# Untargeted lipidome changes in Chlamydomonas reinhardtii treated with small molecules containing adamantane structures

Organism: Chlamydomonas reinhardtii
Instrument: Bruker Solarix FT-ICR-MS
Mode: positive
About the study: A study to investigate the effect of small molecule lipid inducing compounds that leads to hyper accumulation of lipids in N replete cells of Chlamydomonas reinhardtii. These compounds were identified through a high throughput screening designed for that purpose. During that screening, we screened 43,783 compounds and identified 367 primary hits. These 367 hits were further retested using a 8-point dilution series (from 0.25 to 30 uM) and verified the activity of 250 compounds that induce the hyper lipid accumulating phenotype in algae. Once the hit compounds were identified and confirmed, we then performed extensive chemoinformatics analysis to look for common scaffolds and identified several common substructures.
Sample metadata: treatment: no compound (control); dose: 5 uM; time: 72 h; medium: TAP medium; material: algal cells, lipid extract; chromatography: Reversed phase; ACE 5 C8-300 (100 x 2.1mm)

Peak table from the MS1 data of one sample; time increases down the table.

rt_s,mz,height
1451,749.506,1.9e6
1451,2312.408,1.9e6
1451,1641.764,1.8e6
1451,1646.001,1.8e6
1451,1666.160,1.7e6
1451,1651.236,1.7e6
1452,918.469,3.9e6
1452,1811.885,3.4e6
1452,1671.013,2.5e6
1452,789.580,2.4e6
1452,1682.089,2.3e6
1452,1628.038,2.1e6
1452,1383.903,1.8e6
1452,352.263,1.7e6
1452,910.460,5.5e6
1452,1557.752,4.6e6
1452,1495.018,3.4e6
1452,1707.989,3.0e6
1452,1632.735,2.4e6
1452,1811.728,2.1e6
1452,754.484,1.9e6
1452,1392.959,1.9e6
1452,1814.888,1.7e6
1452,1651.309,1.7e6
1453,365.252,6.2e6
1453,788.577,2.9e6
1453,1649.298,2.5e6
1453,1765.820,2.4e6
1453,1693.044,2.2e6
1453,1607.965,2.0e6
1454,869.456,6.6e6
1454,1813.087,6.4e6
1454,917.467,5.9e6
1454,1651.927,5.9e6
1454,1691.156,5.8e6
1454,455.279,3.8e6
1454,730.392,3.5e6
1454,1707.097,3.4e6
1454,365.264,2.7e6
1454,869.388,2.6e6
